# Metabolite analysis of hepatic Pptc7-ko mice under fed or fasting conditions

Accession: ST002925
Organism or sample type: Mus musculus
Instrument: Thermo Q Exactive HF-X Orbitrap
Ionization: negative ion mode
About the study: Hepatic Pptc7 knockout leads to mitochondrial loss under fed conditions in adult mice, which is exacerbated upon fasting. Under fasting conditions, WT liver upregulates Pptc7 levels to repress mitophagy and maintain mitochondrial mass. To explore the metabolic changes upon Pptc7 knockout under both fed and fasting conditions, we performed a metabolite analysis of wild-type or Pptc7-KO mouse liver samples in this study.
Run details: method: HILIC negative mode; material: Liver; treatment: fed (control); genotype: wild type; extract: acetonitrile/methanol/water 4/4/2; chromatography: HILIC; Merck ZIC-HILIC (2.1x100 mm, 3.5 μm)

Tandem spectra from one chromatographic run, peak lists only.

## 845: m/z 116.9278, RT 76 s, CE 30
LARGE (>15%): 116.9278 | SMALL (<15%): 99.9249, 71.0492

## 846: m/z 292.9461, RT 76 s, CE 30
LARGE (>15%): 274.8812, 232.9247

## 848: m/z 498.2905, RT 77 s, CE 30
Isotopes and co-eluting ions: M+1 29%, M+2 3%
LARGE (>15%): 498.2903 | SMALL (<15%): 497.5696

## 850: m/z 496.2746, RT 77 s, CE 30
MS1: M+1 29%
LARGE (>15%): 496.2746 | SMALL (<15%): 413.8249, 414.8305

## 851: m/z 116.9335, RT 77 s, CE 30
LARGE (>15%): 116.9335, 99.9249 | SMALL (<15%): 71.0492

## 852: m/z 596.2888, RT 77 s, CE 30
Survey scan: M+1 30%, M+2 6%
LARGE (>15%): 514.2852

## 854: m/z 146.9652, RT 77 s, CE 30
LARGE (>15%): 61.9874 | SMALL (<15%): 57.9747

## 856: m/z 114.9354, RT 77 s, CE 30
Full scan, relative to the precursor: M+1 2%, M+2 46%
LARGE (>15%): 114.9355 | SMALL (<15%): 71.0129

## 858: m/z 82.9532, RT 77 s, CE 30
LARGE (>15%): 82.9532 | SMALL (<15%): 66.9582

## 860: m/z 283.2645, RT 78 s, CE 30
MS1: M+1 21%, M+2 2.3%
LARGE (>15%): 283.2646 | SMALL (<15%): 283.1107, 282.9543

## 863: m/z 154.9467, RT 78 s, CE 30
LARGE (>15%): 59.0129, 154.9468

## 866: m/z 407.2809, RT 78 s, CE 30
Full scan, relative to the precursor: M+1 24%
LARGE (>15%): 407.2809 | SMALL (<15%): 406.7501

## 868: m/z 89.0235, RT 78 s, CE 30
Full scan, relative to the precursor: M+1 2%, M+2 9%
LARGE (>15%): 89.0235 | SMALL (<15%): 71.0128, 87.0079, 85.9041

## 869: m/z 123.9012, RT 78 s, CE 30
LARGE (>15%): 123.9013 | SMALL (<15%): 79.9564

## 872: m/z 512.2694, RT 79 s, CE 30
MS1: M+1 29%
LARGE (>15%): 512.2695 | SMALL (<15%): 227.0178

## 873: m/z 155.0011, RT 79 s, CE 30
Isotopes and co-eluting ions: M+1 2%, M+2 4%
LARGE (>15%): 59.0128

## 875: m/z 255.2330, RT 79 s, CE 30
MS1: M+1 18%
LARGE (>15%): 255.2332 | SMALL (<15%): 154.9467, 172.9574, 194.9395, 236.8966

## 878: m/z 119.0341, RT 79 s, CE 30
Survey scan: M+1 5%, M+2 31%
LARGE (>15%): 59.0129, 79.9564, 101.9235, 109.0683

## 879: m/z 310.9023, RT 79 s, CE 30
LARGE (>15%): 274.8813, 292.8919

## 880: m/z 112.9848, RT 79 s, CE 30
LARGE (>15%): 68.9947, 97.9294, 81.9522

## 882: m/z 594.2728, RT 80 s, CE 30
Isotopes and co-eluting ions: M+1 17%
LARGE (>15%): 512.2693

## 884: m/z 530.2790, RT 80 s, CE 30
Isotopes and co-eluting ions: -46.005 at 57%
LARGE (>15%): 530.2812 | SMALL (<15%): 122.9749, 61.9873, 226.9316, 116.0584, 448.1394, 401.3875, 162.8817, 54.9635, 115.9361

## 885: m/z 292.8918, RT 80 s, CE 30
LARGE (>15%): 274.8813, 292.8919, 232.9248

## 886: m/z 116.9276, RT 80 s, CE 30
LARGE (>15%): 116.9278 | SMALL (<15%): 99.9249, 71.0493

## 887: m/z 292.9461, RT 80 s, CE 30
LARGE (>15%): 274.8813, 232.9248

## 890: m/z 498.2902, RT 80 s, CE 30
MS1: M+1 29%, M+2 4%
LARGE (>15%): 498.2906 | SMALL (<15%): 227.1069

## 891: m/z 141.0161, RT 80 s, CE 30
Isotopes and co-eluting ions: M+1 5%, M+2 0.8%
LARGE (>15%): 59.0128, 80.9643

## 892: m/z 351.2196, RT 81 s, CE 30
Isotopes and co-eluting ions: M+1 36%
LARGE (>15%): 351.2184, 255.2333 | SMALL (<15%): 274.8814, 292.8923, 332.8456, 290.8421, 308.8527, 314.8741, 269.2124, 61.9873, 116.9278

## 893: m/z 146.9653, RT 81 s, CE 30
LARGE (>15%): 61.9873, 57.9746

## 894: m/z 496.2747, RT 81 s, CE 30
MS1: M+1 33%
LARGE (>15%): 496.2745 | SMALL (<15%): 413.8245, 435.8076

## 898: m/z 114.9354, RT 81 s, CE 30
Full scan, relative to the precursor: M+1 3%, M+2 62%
LARGE (>15%): 114.9354 | SMALL (<15%): 71.0128, 97.9304

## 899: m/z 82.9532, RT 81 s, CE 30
LARGE (>15%): 82.9532 | SMALL (<15%): 66.9582

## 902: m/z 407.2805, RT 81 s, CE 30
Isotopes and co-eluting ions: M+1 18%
LARGE (>15%): 407.2809

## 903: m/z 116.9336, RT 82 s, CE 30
LARGE (>15%): 116.9335, 99.9249 | SMALL (<15%): 71.0492

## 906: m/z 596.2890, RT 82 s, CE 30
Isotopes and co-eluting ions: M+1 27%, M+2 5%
LARGE (>15%): 514.2852

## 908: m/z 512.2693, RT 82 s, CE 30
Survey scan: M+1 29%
LARGE (>15%): 512.2694

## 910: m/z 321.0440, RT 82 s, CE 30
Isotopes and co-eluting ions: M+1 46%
LARGE (>15%): 242.0903, 124.0067, 79.9565, 78.9583, 61.9874, 74.0240, 80.9641, 85.8901, 121.0287, 141.0162, 244.9927, 124.8826, 51.8978, 75.0362

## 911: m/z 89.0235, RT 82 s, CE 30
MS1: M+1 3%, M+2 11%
LARGE (>15%): 89.0235 | SMALL (<15%): 87.0079, 71.0128, 60.0814

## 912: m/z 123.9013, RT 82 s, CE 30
LARGE (>15%): 123.9013 | SMALL (<15%): 79.9564

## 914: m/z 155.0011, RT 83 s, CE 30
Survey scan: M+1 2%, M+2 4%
LARGE (>15%): 59.0128

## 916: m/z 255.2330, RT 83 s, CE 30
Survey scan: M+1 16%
LARGE (>15%): 255.2333 | SMALL (<15%): 172.9576, 154.9468, 194.9395, 236.8957, 176.9291

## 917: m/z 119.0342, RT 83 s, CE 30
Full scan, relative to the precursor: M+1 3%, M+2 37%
LARGE (>15%): 59.0128, 79.9564, 61.9874, 101.9232, 85.8942, 93.0358, 107.9861, 85.9421, 83.1004

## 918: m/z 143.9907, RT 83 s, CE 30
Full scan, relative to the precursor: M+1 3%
LARGE (>15%): 61.9873

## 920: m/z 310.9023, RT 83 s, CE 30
LARGE (>15%): 274.8813, 292.8919

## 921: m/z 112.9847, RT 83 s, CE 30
LARGE (>15%): 68.9948, 81.9522 | SMALL (<15%): 97.9294, 97.9472, 82.9601

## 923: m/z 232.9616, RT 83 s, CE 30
LARGE (>15%): 214.9141, 172.9579, 96.9593 | SMALL (<15%): 154.9468

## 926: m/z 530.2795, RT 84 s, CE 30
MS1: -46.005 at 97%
LARGE (>15%): 530.2812 | SMALL (<15%): 122.9750, 61.9874, 300.0368, 448.1378, 429.1800, 208.9858, 155.8138, 451.4973, 370.6673, 209.8035, 116.9339, 106.8832, 396.7066, 212.8691, 206.1969, 62.9176, 105.9466

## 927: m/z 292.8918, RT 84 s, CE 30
LARGE (>15%): 274.8814, 292.8920, 232.9249

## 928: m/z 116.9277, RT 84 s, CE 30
LARGE (>15%): 116.9278 | SMALL (<15%): 99.9249, 71.0493

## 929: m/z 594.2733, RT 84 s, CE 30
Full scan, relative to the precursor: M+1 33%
LARGE (>15%): 512.2694

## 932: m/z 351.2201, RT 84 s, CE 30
LARGE (>15%): 351.2182, 255.2330 | SMALL (<15%): 271.0617, 274.8811, 292.8920, 332.8452, 269.2489, 61.9874, 314.8737, 290.8418, 308.8526, 116.9275, 269.2127, 96.9592

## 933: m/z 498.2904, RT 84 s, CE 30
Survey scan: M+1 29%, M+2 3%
LARGE (>15%): 498.2902 | SMALL (<15%): 497.5701

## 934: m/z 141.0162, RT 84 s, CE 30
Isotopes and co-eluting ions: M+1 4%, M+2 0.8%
LARGE (>15%): 80.9642, 59.0128 | SMALL (<15%): 141.0201, 119.1201, 106.0802

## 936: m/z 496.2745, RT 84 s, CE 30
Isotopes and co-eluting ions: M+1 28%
LARGE (>15%): 496.2746 | SMALL (<15%): 413.8253, 435.8073

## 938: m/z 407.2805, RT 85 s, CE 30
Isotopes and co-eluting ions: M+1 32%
LARGE (>15%): 407.2808

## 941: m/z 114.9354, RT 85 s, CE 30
LARGE (>15%): 114.9355 | SMALL (<15%): 97.9306

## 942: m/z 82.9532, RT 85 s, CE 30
LARGE (>15%): 82.9532 | SMALL (<15%): 66.9582

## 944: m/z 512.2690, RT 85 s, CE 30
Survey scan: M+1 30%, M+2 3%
LARGE (>15%): 512.2693

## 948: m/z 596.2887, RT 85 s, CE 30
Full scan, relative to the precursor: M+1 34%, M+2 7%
LARGE (>15%): 514.2851 | SMALL (<15%): 498.2905, 536.2671

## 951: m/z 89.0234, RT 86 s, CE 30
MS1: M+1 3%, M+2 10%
LARGE (>15%): 89.0236 | SMALL (<15%): 71.0130, 87.0080, 62.0027, 60.9922
